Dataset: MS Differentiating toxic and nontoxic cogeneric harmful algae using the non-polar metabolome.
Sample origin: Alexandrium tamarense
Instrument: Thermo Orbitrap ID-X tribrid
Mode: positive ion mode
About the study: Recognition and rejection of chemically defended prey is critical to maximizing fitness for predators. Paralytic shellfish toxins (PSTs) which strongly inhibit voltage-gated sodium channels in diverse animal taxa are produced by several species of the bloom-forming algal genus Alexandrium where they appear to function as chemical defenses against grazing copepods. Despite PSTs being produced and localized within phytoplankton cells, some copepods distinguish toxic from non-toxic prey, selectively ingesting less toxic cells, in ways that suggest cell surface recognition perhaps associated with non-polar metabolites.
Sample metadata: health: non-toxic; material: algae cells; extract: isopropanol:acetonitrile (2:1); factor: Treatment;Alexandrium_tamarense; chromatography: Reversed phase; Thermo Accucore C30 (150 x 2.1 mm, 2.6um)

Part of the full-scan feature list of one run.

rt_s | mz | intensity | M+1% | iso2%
124 | 876.547 | 4.5e5 | - | -
124 | 722.424 | 4.1e5 | - | -
124 | 930.594 | 3.9e5 | - | -
124 | 670.453 | 1.1e6 | 40 | -
124 | 615.404 | 7.5e5 | - | -
124 | 530.348 | 6.8e5 | - | -
124 | 682.453 | 6.8e5 | 32 | -
124 | 309.242 | 5.8e5 | - | -
124 | 1313.733 | 4.5e5 | - | -
125 | 391.263 | 2.2e6 | 31 | -
125 | 516.389 | 1.8e6 | 40 | -
125 | 480.390 | 1.4e6 | 23 | -
125 | 457.314 | 1.1e6 | 32 | -
125 | 592.361 | 1.0e6 | 31 | 39
125 | 751.403 | 9.7e5 | 53 | -
125 | 607.183 | 9.0e5 | 50 | -
125 | 754.489 | 6.3e5 | 58 | 48
125 | 385.343 | 5.5e5 | - | -
125 | 852.547 | 4.9e5 | - | -
125 | 576.402 | 4.7e5 | - | -
125 | 656.235 | 4.5e5 | - | -
125 | 319.334 | 4.3e5 | 45 | -
125 | 606.377 | 3.7e5 | - | -
125 | 746.448 | 7.1e5 | 60 | 67
125 | 520.355 | 6.6e5 | 32 | -
125 | 561.397 | 4.8e5 | - | -
125 | 562.402 | 4.1e5 | - | -
125 | 1138.840 | 4.0e5 | - | -
126 | 472.363 | 3.6e6 | 29 | -
126 | 285.290 | 3.4e6 | 20 | -
126 | 517.371 | 9.0e5 | - | -
126 | 671.272 | 8.4e5 | 46 | -
126 | 436.363 | 8.4e5 | - | -
126 | 532.384 | 8.1e5 | 32 | -
126 | 682.215 | 6.6e5 | 47 | -
126 | 659.199 | 6.2e5 | 27 | -
126 | 373.253 | 6.1e5 | - | -
126 | 738.479 | 6.0e5 | 45 | 31
126 | 692.393 | 5.7e5 | 44 | 42
126 | 834.536 | 5.7e5 | - | -
126 | 904.542 | 5.3e5 | 72 | -
126 | 589.319 | 5.2e5 | - | -
126 | 758.505 | 4.5e5 | - | -
126 | 623.177 | 4.3e5 | - | -
126 | 944.558 | 4.2e5 | 56 | -
126 | 624.410 | 4.2e5 | - | -
126 | 227.201 | 3.9e5 | - | -
126 | 702.479 | 2.5e6 | 42 | 9
126 | 820.557 | 2.0e6 | - | -
126 | 752.495 | 1.4e6 | 46 | 17
126 | 616.406 | 1.4e6 | 30 | -
126 | 960.553 | 1.2e6 | 51 | 25
126 | 413.287 | 9.0e5 | - | -
126 | 663.170 | 7.4e5 | 37 | -
126 | 1281.367 | 5.6e5 | 73 | -
126 | 540.447 | 5.4e5 | - | -
126 | 655.204 | 5.0e5 | 46 | -
126 | 860.516 | 4.8e5 | 53 | -
126 | 686.246 | 4.4e5 | - | -
126 | 708.468 | 4.3e5 | - | -
126 | 728.495 | 4.2e5 | 53 | 56
126 | 433.274 | 4.2e5 | - | -
126 | 834.572 | 4.0e5 | - | -
126 | 868.541 | 3.8e5 | - | -
127 | 616.442 | 1.9e6 | 37 | -
127 | 600.411 | 1.5e6 | 43 | -
127 | 473.345 | 1.3e6 | 32 | -
127 | 920.588 | 1.3e6 | - | -
127 | 792.526 | 1.2e6 | 41 | 19
127 | 640.180 | 1.1e6 | - | -
127 | 496.421 | 9.1e5 | 33 | -
127 | 1298.395 | 6.0e5 | 117 | 56
127 | 760.536 | 5.7e5 | - | -
127 | 814.474 | 5.2e5 | 48 | -
127 | 761.540 | 4.5e5 | - | -
128 | 429.319 | 1.7e6 | 21 | -
128 | 452.395 | 1.1e6 | 24 | -
128 | 788.471 | 3.8e5 | - | -
128 | 774.515 | 1.4e6 | 43 | -
128 | 696.468 | 1.3e6 | 32 | -
128 | 652.442 | 1.2e6 | 39 | -
128 | 531.274 | 9.6e5 | 34 | -
128 | 618.380 | 9.5e5 | 46 | -
128 | 364.306 | 7.4e5 | - | -
128 | 407.337 | 7.1e5 | - | -
128 | 900.583 | 6.9e5 | 63 | -
128 | 886.568 | 6.2e5 | 38 | -
128 | 701.282 | 4.7e5 | - | -
128 | 327.232 | 3.7e5 | - | -
129 | 380.337 | 3.6e6 | 22 | -
129 | 596.416 | 3.4e6 | 43 | -
129 | 363.311 | 2.5e6 | 23 | -
129 | 696.447 | 1.3e6 | 47 | -
129 | 932.588 | 1.3e6 | 59 | -
129 | 408.368 | 1.3e6 | 26 | -
129 | 524.794 | 1.1e6 | 56 | -
129 | 698.484 | 1.1e6 | 48 | -
129 | 548.301 | 9.9e5 | 32 | -
129 | 474.778 | 9.5e5 | 54 | -
129 | 385.293 | 8.8e5 | 30 | -
